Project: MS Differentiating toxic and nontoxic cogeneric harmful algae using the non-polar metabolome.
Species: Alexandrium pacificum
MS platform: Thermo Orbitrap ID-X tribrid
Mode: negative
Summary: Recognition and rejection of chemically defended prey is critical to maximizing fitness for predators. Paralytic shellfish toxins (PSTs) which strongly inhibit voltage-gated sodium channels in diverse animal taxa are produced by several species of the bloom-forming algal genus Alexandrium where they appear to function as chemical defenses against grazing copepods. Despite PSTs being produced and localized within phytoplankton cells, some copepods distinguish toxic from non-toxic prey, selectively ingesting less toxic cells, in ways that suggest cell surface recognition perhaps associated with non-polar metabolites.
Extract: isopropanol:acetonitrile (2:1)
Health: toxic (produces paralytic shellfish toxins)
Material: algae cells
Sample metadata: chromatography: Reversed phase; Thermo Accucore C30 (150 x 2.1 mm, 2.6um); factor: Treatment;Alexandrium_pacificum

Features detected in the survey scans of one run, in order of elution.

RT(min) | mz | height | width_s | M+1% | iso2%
2.38 | 620.356 | 1.6e5 | 3 | - | -
2.38 | 353.142 | 1.5e5 | 3 | - | -
2.39 | 598.328 | 6.0e5 | 3 | - | -
2.39 | 537.417 | 5.7e5 | 13 | 41 | -
2.39 | 421.275 | 5.2e5 | 3 | - | -
2.39 | 926.608 | 5.2e5 | 2 | - | -
2.39 | 742.379 | 4.7e5 | 3 | - | -
2.39 | 443.302 | 4.6e5 | 3 | - | -
2.39 | 611.452 | 4.5e5 | 9 | - | -
2.39 | 779.462 | 4.4e5 | 6 | - | -
2.39 | 765.446 | 4.3e5 | 3 | - | -
2.39 | 607.385 | 3.5e5 | 5 | - | -
2.39 | 455.338 | 3.5e5 | 4 | - | -
2.39 | 669.377 | 3.4e5 | 4 | - | -
2.39 | 623.452 | 3.4e5 | 6 | 54 | -
2.39 | 826.445 | 2.8e5 | 3 | - | -
2.39 | 683.510 | 2.6e5 | 6 | - | -
2.39 | 651.352 | 2.5e5 | 3 | - | -
2.39 | 753.552 | 2.5e5 | 3 | - | -
2.39 | 769.454 | 2.4e5 | 14 | - | -
2.39 | 597.473 | 2.3e5 | 17 | - | -
2.39 | 837.548 | 2.3e5 | 7 | 73 | -
2.39 | 772.441 | 2.2e5 | 2 | - | -
2.39 | 568.429 | 2.1e5 | 18 | - | -
2.39 | 480.415 | 1.7e5 | 6 | - | -
2.39 | 721.526 | 1.7e5 | 16 | - | -
2.39 | 341.269 | 1.4e5 | 3 | - | -
2.40 | 455.302 | 7.2e5 | 3 | 26 | -
2.40 | 909.525 | 6.7e5 | 3 | 37 | -
2.40 | 595.458 | 6.5e5 | 7 | 41 | -
2.40 | 869.473 | 6.4e5 | 5 | 61 | -
2.40 | 439.343 | 6.0e5 | 4 | - | -
2.40 | 507.406 | 6.0e5 | 9 | 40 | -
2.40 | 787.477 | 5.9e5 | 4 | 43 | -
2.40 | 509.362 | 5.6e5 | 2 | - | -
2.40 | 523.402 | 5.6e5 | 22 | - | -
2.40 | 637.468 | 5.5e5 | 6 | 32 | -
2.40 | 785.426 | 5.4e5 | 3 | 74 | 105
2.40 | 842.491 | 5.3e5 | 4 | - | -
2.40 | 885.570 | 5.3e5 | 3 | - | -
2.40 | 465.336 | 5.2e5 | 3 | - | -
2.40 | 597.413 | 5.1e5 | 3 | - | -
2.40 | 457.333 | 4.6e5 | 2 | - | -
2.40 | 583.457 | 4.4e5 | 9 | 45 | -
2.40 | 481.300 | 4.4e5 | 3 | - | -
2.40 | 526.421 | 4.1e5 | 12 | - | -
2.40 | 607.458 | 4.1e5 | 5 | - | -
2.40 | 541.449 | 4.1e5 | 6 | - | -
2.40 | 495.370 | 4.0e5 | 5 | - | -
2.40 | 843.428 | 3.9e5 | 4 | - | -
2.40 | 625.468 | 3.9e5 | 6 | 48 | -
2.40 | 424.352 | 3.9e5 | 4 | - | -
2.40 | 759.451 | 3.8e5 | 6 | - | -
2.40 | 700.419 | 3.8e5 | 4 | - | -
2.40 | 582.445 | 3.7e5 | 6 | - | -
2.40 | 853.543 | 3.6e5 | 5 | - | -
2.40 | 463.380 | 3.6e5 | 6 | - | -
2.40 | 826.532 | 3.4e5 | 6 | - | -
2.40 | 527.433 | 3.4e5 | 8 | - | -
2.40 | 685.466 | 3.3e5 | 3 | - | -
2.40 | 679.515 | 3.3e5 | 6 | - | -
2.40 | 610.477 | 3.3e5 | 7 | - | -
2.40 | 651.484 | 3.2e5 | 6 | - | -
2.40 | 686.438 | 2.9e5 | 4 | - | -
2.40 | 563.431 | 2.9e5 | 4 | - | -
2.40 | 327.290 | 2.9e5 | 4 | - | -
2.40 | 653.474 | 2.8e5 | 3 | - | -
2.40 | 697.526 | 2.6e5 | 6 | - | -
2.40 | 441.395 | 2.6e5 | 7 | - | -
2.40 | 739.536 | 2.5e5 | 5 | - | -
2.40 | 487.357 | 2.3e5 | 4 | - | -
2.40 | 723.505 | 1.9e5 | 10 | - | -
2.40 | 649.468 | 1.9e5 | 3 | - | -
2.40 | 1054.523 | 1.9e5 | 8 | - | -
2.40 | 719.438 | 1.8e5 | 7 | - | -
2.40 | 999.634 | 1.7e5 | 3 | - | -
2.40 | 651.411 | 1.5e5 | 12 | - | -
2.41 | 565.447 | 7.0e5 | 7 | 39 | -
2.41 | 539.433 | 6.9e5 | 7 | 34 | -
2.41 | 639.484 | 6.5e5 | 6 | 34 | -
2.41 | 893.538 | 6.5e5 | 3 | - | -
2.41 | 353.306 | 6.5e5 | 3 | - | -
2.41 | 883.510 | 6.4e5 | 3 | 40 | -
2.41 | 497.386 | 6.0e5 | 6 | - | -
2.41 | 430.195 | 5.6e5 | 4 | 42 | -
2.41 | 455.411 | 5.3e5 | 5 | 39 | -
2.41 | 479.375 | 4.9e5 | 5 | - | -
2.41 | 553.389 | 4.6e5 | 3 | - | -
2.41 | 784.427 | 4.2e5 | 3 | - | -
2.41 | 621.473 | 4.2e5 | 6 | 40 | -
2.41 | 569.442 | 3.9e5 | 13 | 41 | -
2.41 | 789.429 | 3.7e5 | 2 | - | -
2.41 | 585.364 | 3.7e5 | 4 | - | -
2.41 | 947.526 | 3.5e5 | 6 | - | -
2.41 | 781.428 | 3.4e5 | 4 | - | -
2.41 | 513.417 | 3.3e5 | 8 | - | -
2.41 | 599.395 | 3.3e5 | 2 | - | -
2.41 | 255.233 | 2.9e5 | 4 | - | -
2.41 | 156.981 | 2.8e5 | 8 | - | -
2.41 | 641.440 | 2.7e5 | 3 | - | -
2.41 | 655.443 | 2.6e5 | 7 | - | -
2.41 | 607.361 | 2.4e5 | 2 | - | -
2.41 | 707.510 | 2.4e5 | 8 | - | -
2.41 | 577.447 | 2.4e5 | 6 | - | -
2.41 | 653.375 | 2.3e5 | 5 | - | -
2.41 | 856.580 | 2.2e5 | 4 | - | -
2.41 | 775.477 | 2.2e5 | 6 | - | -
2.41 | 325.184 | 2.2e5 | 3 | - | -
2.41 | 758.424 | 2.1e5 | 3 | - | -
2.41 | 591.463 | 2.1e5 | 7 | - | -
2.41 | 549.417 | 2.1e5 | 7 | - | -
2.41 | 721.453 | 2.1e5 | 8 | - | -
2.41 | 897.534 | 2.0e5 | 3 | - | -
2.41 | 751.536 | 1.9e5 | 16 | - | -
2.41 | 554.414 | 1.8e5 | 8 | - | -
2.41 | 655.479 | 1.8e5 | 10 | - | -
2.41 | 677.499 | 1.7e5 | 4 | - | -
2.41 | 697.490 | 1.6e5 | 3 | - | -
2.42 | 567.426 | 5.9e5 | 15 | - | -
2.42 | 397.369 | 4.7e5 | 4 | - | -
2.42 | 929.560 | 4.2e5 | 4 | - | -
2.42 | 481.333 | 4.0e5 | 3 | - | -
2.42 | 753.459 | 3.8e5 | 12 | - | -
2.42 | 698.467 | 3.8e5 | 3 | - | -
2.42 | 665.500 | 3.7e5 | 6 | - | -
2.42 | 511.438 | 3.7e5 | 6 | 47 | -
2.42 | 593.442 | 3.7e5 | 5 | - | -
2.42 | 963.557 | 3.6e5 | 3 | - | -
2.42 | 675.425 | 2.8e5 | 3 | - | -
2.42 | 653.500 | 2.6e5 | 24 | - | -
2.42 | 401.291 | 2.6e5 | 4 | - | -
2.42 | 669.495 | 2.4e5 | 10 | - | -
2.42 | 735.542 | 2.2e5 | 6 | - | -
2.42 | 709.526 | 2.1e5 | 9 | - | -
2.42 | 711.542 | 1.8e5 | 5 | - | -
2.42 | 855.559 | 1.7e5 | 13 | - | -
2.43 | 685.435 | 7.2e5 | 4 | - | -
2.43 | 581.442 | 7.2e5 | 6 | - | -
2.43 | 159.975 | 6.7e5 | 10 | - | -
2.43 | 857.506 | 6.6e5 | 6 | 58 | -
2.43 | 391.262 | 6.5e5 | 3 | - | -
2.43 | 609.400 | 6.3e5 | 3 | 31 | -
2.43 | 609.473 | 6.1e5 | 7 | - | -
2.43 | 297.244 | 6.0e5 | 4 | - | -
2.43 | 441.359 | 6.0e5 | 6 | - | -
2.43 | 467.411 | 5.8e5 | 10 | 34 | -
2.43 | 397.296 | 5.6e5 | 4 | - | -
2.43 | 623.489 | 5.3e5 | 7 | - | -
2.43 | 579.463 | 4.8e5 | 7 | 47 | -
2.43 | 521.422 | 4.7e5 | 7 | - | -
2.43 | 427.201 | 4.3e5 | 4 | - | -
2.43 | 749.461 | 4.2e5 | 4 | - | -
2.43 | 399.312 | 3.9e5 | 5 | - | -
2.43 | 821.485 | 3.6e5 | 13 | - | -
2.43 | 709.435 | 3.2e5 | 6 | - | -
2.43 | 671.351 | 3.1e5 | 2 | - | -
2.43 | 728.450 | 3.1e5 | 3 | - | -
2.43 | 1053.520 | 2.8e5 | 9 | - | -
2.43 | 863.436 | 2.7e5 | 7 | - | -
2.43 | 635.489 | 2.7e5 | 6 | - | -
2.43 | 1008.606 | 2.7e5 | 3 | - | -
2.43 | 701.427 | 2.6e5 | 7 | - | -
2.43 | 737.557 | 2.6e5 | 7 | - | -
2.43 | 530.353 | 2.4e5 | 2 | - | -
2.43 | 705.458 | 2.4e5 | 3 | - | -
2.43 | 663.521 | 2.4e5 | 6 | - | -
2.43 | 641.500 | 2.2e5 | 10 | - | -
2.43 | 635.506 | 2.0e5 | 3 | - | -
2.43 | 652.487 | 1.9e5 | 7 | - | -
2.43 | 749.557 | 1.7e5 | 4 | - | -
2.43 | 883.590 | 6.5e5 | 4 | 41 | -
2.43 | 1012.929 | 6.4e5 | 6 | - | -
2.43 | 593.478 | 5.1e5 | 6 | - | -
2.43 | 403.267 | 4.7e5 | 4 | - | -
2.43 | 883.554 | 4.5e5 | 5 | 63 | -
2.43 | 671.372 | 4.1e5 | 3 | - | -
2.43 | 803.474 | 4.1e5 | 11 | 56 | -
2.43 | 611.489 | 3.8e5 | 7 | - | -
2.43 | 501.315 | 3.6e5 | 3 | - | -
2.43 | 665.355 | 3.4e5 | 6 | 53 | -
2.43 | 645.437 | 3.3e5 | 2 | - | -
2.43 | 173.435 | 3.3e5 | 10 | - | -
2.43 | 903.551 | 3.3e5 | 3 | - | -
2.43 | 504.311 | 3.0e5 | 2 | - | -
2.43 | 908.574 | 2.9e5 | 10 | - | -
2.43 | 834.514 | 2.7e5 | 2 | - | -
2.43 | 767.440 | 2.6e5 | 10 | - | -
2.43 | 649.505 | 2.6e5 | 13 | - | -
2.43 | 881.538 | 2.2e5 | 6 | - | -
2.43 | 663.484 | 1.9e5 | 10 | - | -
2.44 | 429.267 | 5.4e5 | 7 | - | -
2.44 | 1017.543 | 5.2e5 | 4 | - | -
2.44 | 665.406 | 5.1e5 | 6 | - | -
2.44 | 911.549 | 5.0e5 | 7 | 43 | -
2.44 | 849.501 | 4.6e5 | 7 | - | -
2.44 | 438.267 | 3.9e5 | 4 | - | -
2.44 | 494.282 | 3.8e5 | 2 | - | -
2.44 | 655.159 | 3.7e5 | 3 | - | -
2.44 | 398.328 | 3.0e5 | 6 | - | -
2.44 | 536.361 | 2.8e5 | 2 | - | -
